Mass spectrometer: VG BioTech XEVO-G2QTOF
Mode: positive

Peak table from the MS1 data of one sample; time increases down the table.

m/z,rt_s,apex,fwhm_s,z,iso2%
128.952,460,1.2e2,1,-,-
143.038,460,1.8e2,1,-,-
186.980,460,2.5e2,2,-,-
281.250,461,1.9e2,3,-,-
140.994,461,1.5e2,7,-,-
269.214,461,2.0e2,10,-,-
346.103,462,1.6e2,5,-,-
182.982,462,1.2e2,5,-,-
1038.402,463,2.9e2,4,-,-
550.166,463,2.1e2,5,-,-
1060.328,463,1.8e2,6,-,-
188.958,463,1.5e2,7,-,-
169.978,463,1.2e2,7,-,-
308.114,464,4.8e2,5,-,-
550.152,464,4.5e2,6,-,-
594.195,464,2.2e2,5,-,-
324.079,464,1.6e2,6,-,-
559.666,464,1.4e2,3,-,-
455.271,464,1.2e2,5,-,-
1022.413,465,2.1e2,5,-,-
190.958,465,1.7e2,8,-,-
305.575,466,2.0e2,7,-,-
213.184,466,1.3e2,8,-,-
346.599,466,1.2e2,2,-,-
130.011,466,1.9e2,9,-,-
224.171,467,1.7e2,2,-,-
171.147,467,1.4e2,7,-,-
186.955,467,1.8e2,3,-,-
131.532,467,1.6e2,4,-,-
355.103,468,2.0e2,10,-,-
141.981,468,1.6e2,4,-,-
213.188,468,1.3e2,1,-,-
90.507,468,3.6e2,5,-,-
91.503,468,1.3e2,7,-,-
188.962,468,1.2e2,2,-,-
102.015,468,1.2e2,2,-,-
130.007,468,3.2e2,2,-,-
142.123,468,1.9e2,2,-,-
110.019,468,1.9e2,3,-,-
151.034,468,1.8e2,2,-,-
281.240,468,1.7e2,5,-,-
171.142,468,1.7e2,3,-,-
449.111,469,2.5e2,2,-,-
182.963,469,2.0e2,2,-,-
199.030,469,1.7e2,1,-,-
182.986,469,1.3e2,4,-,-
251.201,469,2.3e2,4,-,-
113.019,469,1.4e2,2,-,-
158.959,470,4.3e2,5,-,-
90.503,470,2.6e2,2,-,-
181.157,470,1.4e2,2,-,-
140.999,470,1.2e2,3,-,-
149.931,470,1.5e2,14,-,-
142.120,471,1.5e2,5,-,-
279.089,471,1.2e2,3,-,-
94.046,472,1.7e2,3,-,-
156.988,472,1.5e2,2,-,-
186.980,473,2.1e2,2,-,-
141.982,473,1.8e2,1,-,-
143.038,473,1.5e2,3,-,-
186.959,473,1.2e2,1,-,-
269.205,473,1.5e2,2,-,-
223.985,473,1.4e2,4,-,-
171.149,474,1.8e2,5,-,-
130.007,474,2.9e2,5,-,-
113.018,474,2.8e2,3,-,-
142.126,474,1.8e2,2,-,-
147.930,474,2.3e2,1,-,-
181.159,474,1.8e2,1,-,-
169.976,474,1.8e2,1,-,-
449.107,474,2.8e2,10,-,-
91.505,474,2.5e2,2,-,-
281.253,474,2.0e2,3,-,-
156.991,475,1.8e2,4,-,-
355.099,475,2.2e2,1,-,-
293.212,475,1.7e2,1,-,-
153.129,475,1.6e2,2,-,-
281.248,475,1.4e2,2,-,-
90.506,476,4.3e2,1,-,-
111.518,476,2.0e2,2,-,-
213.182,476,1.4e2,3,-,-
213.188,476,2.0e2,1,-,-
251.203,476,2.3e2,2,-,-
171.141,476,1.5e2,1,-,-
224.163,477,2.2e2,4,-,-
181.157,477,1.7e2,1,-,-
147.933,477,1.3e2,1,-,-
156.986,477,1.4e2,3,-,-
140.994,477,1.3e2,3,-,-
281.245,478,2.6e2,2,-,-
190.961,478,2.1e2,4,-,-
143.038,478,1.7e2,4,-,-
110.018,479,2.7e2,1,-,-
269.213,479,2.2e2,1,-,-
102.014,479,1.3e2,2,-,-
511.194,479,1.8e2,3,-,-
131.534,479,1.3e2,2,-,-
279.229,479,1.4e2,2,-,-
251.200,479,2.1e2,1,-,-
128.951,480,1.4e2,7,-,-
130.049,480,1.5e2,6,-,-
190.955,480,1.3e2,2,-,-
224.166,480,2.4e2,4,-,-
148.061,480,1.6e2,1,-,-
156.992,480,1.5e2,4,-,-
251.205,480,1.5e2,1,-,-
251.194,480,1.3e2,3,-,-
112.518,481,2.1e2,3,-,-
142.123,481,1.5e2,3,-,-
163.037,482,4.8e2,5,-,-
110.019,482,2.7e2,3,-,-
130.006,482,2.6e2,5,-,-
269.209,482,1.2e2,3,-,-
130.009,483,2.9e2,6,-,-
110.014,483,1.6e2,3,-,-
153.126,483,1.3e2,5,-,-
355.100,483,2.0e2,6,-,-
94.044,484,1.4e2,5,-,-
156.988,484,1.2e2,2,-,-
223.990,484,2.9e2,4,1,-
141.982,484,2.6e2,3,-,-
281.253,484,1.8e2,4,-,-
279.231,484,1.2e2,1,-,-
149.930,485,1.3e2,9,-,-
163.033,485,2.0e2,2,-,-
158.003,485,4.3e2,11,-,-
186.984,485,1.7e2,2,-,-
431.216,486,2.4e2,3,-,-
251.197,486,1.8e2,3,-,-
169.977,486,1.4e2,4,-,-
153.127,486,1.3e2,5,-,-
184.082,486,4.5e2,3,-,-
112.520,486,1.3e2,4,-,-
113.016,486,2.6e2,2,-,-
188.957,486,1.7e2,7,-,-
227.197,486,1.4e2,4,-,-
224.162,486,1.3e2,2,-,-
130.963,486,1.3e2,3,-,-
90.504,487,2.8e2,3,-,-
148.057,487,2.0e2,3,-,-
147.933,487,1.4e2,4,-,-
297.240,487,1.2e2,3,-,-
129.126,487,2.7e2,4,-,-
139.983,487,2.5e2,2,-,-
381.074,487,1.3e2,2,-,-
186.979,488,1.9e2,6,-,-
129.128,488,4.1e2,3,-,-
111.520,488,3.5e2,4,-,-
156.992,488,1.6e2,2,-,-
147.930,488,1.4e2,6,-,-
281.245,489,3.2e2,8,-,-
165.982,489,1.8e2,1,-,-
295.232,489,1.8e2,2,-,-
149.932,489,1.6e2,2,-,-
148.061,489,1.8e2,1,-,-
141.984,489,1.5e2,5,-,-
140.999,489,1.3e2,2,-,-
183.082,489,3.3e2,2,-,-
393.051,489,1.2e2,2,-,-
223.988,490,2.6e2,2,-,-
151.037,490,1.5e2,2,-,-
142.120,490,1.4e2,5,-,-
130.008,490,3.4e2,4,-,-
112.516,490,1.5e2,1,-,-
149.932,490,2.2e2,4,-,-
295.221,490,1.9e2,4,-,-
171.149,490,1.7e2,4,-,-
224.164,491,1.9e2,4,-,-
449.101,491,1.7e2,2,-,-
182.961,491,1.2e2,4,-,-
188.956,491,2.0e2,5,-,-
225.181,491,1.2e2,2,-,-
186.982,491,2.1e2,5,-,-
224.168,491,1.4e2,3,-,-
113.016,493,2.3e2,3,-,-
199.172,493,1.4e2,3,-,-
143.042,493,1.5e2,1,-,-
355.105,493,1.8e2,4,-,-
190.957,494,1.9e2,2,-,-
131.536,494,1.5e2,3,-,-
91.504,494,1.4e2,4,-,-
195.994,494,1.2e2,8,-,-
224.161,494,2.0e2,2,-,-
147.930,494,1.8e2,4,-,-
102.033,494,1.2e2,2,-,-
169.087,495,1.2e2,2,-,-
140.997,495,1.2e2,2,-,-
130.048,495,1.8e2,5,-,-
156.988,495,1.7e2,2,-,-
94.045,495,1.2e2,6,-,-
112.519,495,2.2e2,3,-,-
213.185,495,1.4e2,1,-,-
153.127,496,1.6e2,2,-,-
141.986,496,1.2e2,1,-,-
297.246,496,1.5e2,2,-,-
130.965,496,1.5e2,1,-,-
91.504,496,1.2e2,1,-,-
135.117,496,1.2e2,1,-,-
279.228,496,2.1e2,3,-,-
188.954,496,1.5e2,1,-,-
281.248,496,2.7e2,2,-,-
186.977,497,1.5e2,3,-,-
186.954,497,1.4e2,2,-,-
142.119,497,1.3e2,3,-,-
251.199,497,1.8e2,2,-,-
91.502,497,1.3e2,2,-,-
223.994,497,1.3e2,2,-,-
223.986,498,2.9e2,1,-,-
281.240,498,2.4e2,1,-,-
181.121,498,1.2e2,1,-,-
141.981,498,1.3e2,3,-,-
113.019,498,1.2e2,2,-,-
190.954,498,1.8e2,4,-,-
148.057,498,1.5e2,3,-,-
449.114,498,2.3e2,2,-,-
90.506,499,4.4e2,2,-,-
281.245,499,2.8e2,2,-,-
147.932,499,1.5e2,5,-,-
186.983,499,2.7e2,5,-,-
128.949,499,1.2e2,2,-,-
156.990,500,2.2e2,1,-,-
224.164,500,3.1e2,7,-,-
111.521,500,3.4e2,9,-,-
182.963,500,1.3e2,3,-,-
227.201,500,1.2e2,3,-,-
111.115,501,2.5e2,2,-,-
188.958,501,2.0e2,5,-,-
141.984,501,1.9e2,5,-,-
251.164,501,1.6e2,3,-,-
142.122,501,1.4e2,5,-,-
153.127,502,1.5e2,6,-,-
141.979,502,1.4e2,3,-,-
139.987,503,4.6e2,10,-,-
110.020,503,2.6e2,5,-,-
113.016,503,2.4e2,3,-,-
171.149,503,1.5e2,4,-,-
102.034,503,1.3e2,5,-,-
94.042,503,1.2e2,3,-,-
90.505,503,3.6e2,6,-,-
443.318,504,1.5e2,2,-,-
297.239,504,1.9e2,5,-,-
111.524,504,1.7e2,4,-,-
158.004,504,4.0e2,3,-,-
224.161,505,2.2e2,3,-,-
140.993,505,1.4e2,4,-,-
223.987,505,2.4e2,2,-,-
335.195,505,1.3e2,2,-,-
186.984,505,2.3e2,2,-,-
224.155,505,1.7e2,1,-,-
90.508,505,2.8e2,3,-,-
130.050,505,2.1e2,2,-,-
355.107,505,1.8e2,4,-,-
223.993,505,1.5e2,1,-,-
297.236,505,1.4e2,2,-,-
182.959,505,1.2e2,4,-,-
211.170,506,1.4e2,1,-,-
184.988,506,4.1e2,2,-,-
449.107,506,2.3e2,2,-,-
195.173,506,1.5e2,1,-,-
281.247,507,3.0e2,5,-,-
158.960,507,3.5e2,6,-,-
353.204,507,1.6e2,2,-,-
335.192,507,1.2e2,3,-,-
279.234,507,4.4e2,2,-,-
449.113,507,2.1e2,1,-,-
186.983,508,3.1e2,4,-,-
111.521,508,2.7e2,4,-,-
131.533,508,1.8e2,2,-,-
94.046,508,1.7e2,2,-,-
190.960,508,2.3e2,1,-,-
149.928,508,1.9e2,4,-,-
90.501,508,1.8e2,3,-,-
186.978,508,3.2e2,2,-,-
148.059,508,2.1e2,2,-,-
213.180,508,1.4e2,1,-,-
279.229,509,3.0e2,4,-,-
112.519,509,3.0e2,2,-,-
188.958,509,1.8e2,3,-,-
139.984,509,2.7e2,4,-,-
156.989,509,1.6e2,2,-,-
140.991,509,1.4e2,2,-,-
101.070,509,1.2e2,2,-,-
295.226,510,2.1e2,1,-,-
112.517,510,1.9e2,2,-,-
279.243,510,1.4e2,2,-,-
213.149,510,2.0e2,1,-,-
449.114,510,1.9e2,5,-,-
147.928,510,1.9e2,3,-,-
181.122,511,4.0e2,2,-,-
297.242,511,2.5e2,11,-,-
355.103,511,1.8e2,2,-,-
224.162,511,2.9e2,5,-,-
140.996,511,1.9e2,6,-,-
106.084,511,1.2e2,2,-,-
213.146,511,2.2e2,2,-,-
224.167,511,2.0e2,4,-,-
141.982,511,2.4e2,5,-,-
130.051,511,1.8e2,2,-,-
142.122,512,2.6e2,3,-,-
449.105,514,1.8e2,9,-,-
113.017,514,2.8e2,5,-,-
518.320,514,2.1e2,5,-,-
381.087,514,1.5e2,2,-,-
90.505,514,3.5e2,10,-,-
153.128,515,2.0e2,6,-,-
127.037,515,1.2e2,1,-,-
142.125,515,2.0e2,5,-,-
94.044,515,1.2e2,1,-,-
227.202,516,1.6e2,3,-,-
186.975,516,1.6e2,3,-,-
186.980,516,2.7e2,4,-,-
91.503,516,2.6e2,2,-,-
355.101,516,1.6e2,4,-,-
153.124,516,1.2e2,1,-,-
279.231,516,3.9e2,4,-,-
130.008,516,3.2e2,2,-,-
110.021,516,1.8e2,2,-,-
190.959,516,1.4e2,4,-,-
130.048,517,1.7e2,4,-,-
110.018,517,1.6e2,5,-,-
213.186,517,1.5e2,1,-,-
102.032,517,1.3e2,2,-,-
114.017,517,1.2e2,2,-,-
151.034,517,1.3e2,3,-,-
130.052,518,1.5e2,1,-,-
147.930,518,2.1e2,1,-,-
223.987,518,2.0e2,3,-,-
195.992,518,1.9e2,4,-,-
148.060,519,1.4e2,4,-,-
113.014,519,2.8e2,2,-,-
90.508,519,2.0e2,1,-,-
149.928,519,1.3e2,2,-,-
163.036,519,4.7e2,2,-,-
224.162,519,2.8e2,6,-,-
113.017,520,2.8e2,2,-,-
188.956,520,2.1e2,4,-,-
295.225,520,1.8e2,3,-,-
329.248,520,1.2e2,1,-,-
149.931,520,2.4e2,2,-,-
158.000,520,4.3e2,1,-,-
140.996,521,1.7e2,8,-,-
171.146,521,1.5e2,2,-,-
284.912,521,1.3e2,1,-,-
281.248,521,2.3e2,1,-,-
186.976,521,2.1e2,2,-,-
130.008,521,1.8e2,4,-,-
342.297,521,1.4e2,2,-,-
213.184,521,1.2e2,2,-,-
113.017,521,2.6e2,1,-,-
195.992,521,1.5e2,4,-,-
381.079,521,1.5e2,4,-,-
199.171,521,1.2e2,5,-,-
128.107,522,1.3e2,3,-,-
171.139,522,1.3e2,4,-,-
297.245,522,2.5e2,3,-,-
449.110,522,2.7e2,7,-,-
518.322,524,1.5e2,4,-,-
102.033,524,1.4e2,4,-,-
142.122,524,2.4e2,5,-,-
297.238,524,2.1e2,2,-,-
148.061,524,1.8e2,2,-,-
188.954,525,1.4e2,4,-,-
140.993,525,1.5e2,6,-,-
182.960,525,1.4e2,6,-,-
335.201,525,1.3e2,3,-,-
297.235,526,1.6e2,2,-,-
171.148,526,1.3e2,2,-,-
225.185,526,1.2e2,2,-,-
90.500,526,1.8e2,2,-,-
186.980,526,3.1e2,2,-,-
110.019,526,2.4e2,11,-,-
157.999,526,2.2e2,2,-,-
131.532,526,2.0e2,2,-,-
141.986,526,1.3e2,2,-,-
149.929,526,1.5e2,4,-,-
130.008,527,1.9e2,4,-,-
281.245,527,2.5e2,2,-,-
224.160,527,2.2e2,5,-,-
160.096,527,1.6e2,2,-,-
158.961,528,2.8e2,2,-,-
91.502,528,2.3e2,1,-,-
223.984,528,1.4e2,4,-,-
94.045,528,1.4e2,2,-,-
94.042,528,1.5e2,2,-,-
186.954,528,1.4e2,2,-,-
142.122,528,2.4e2,2,-,-
113.017,528,2.2e2,2,-,-
188.957,528,2.2e2,1,-,-
130.966,528,2.1e2,2,-,-
449.098,529,1.6e2,2,-,-
91.499,529,1.6e2,1,-,-
186.977,530,2.6e2,3,-,-
156.990,530,1.8e2,5,-,-
131.536,530,1.2e2,2,-,-
141.982,530,2.0e2,11,-,-
355.099,530,1.8e2,7,-,-
130.004,530,1.5e2,1,-,-
140.994,530,1.5e2,1,-,-
151.034,530,1.5e2,2,-,-
165.981,530,1.2e2,3,-,-
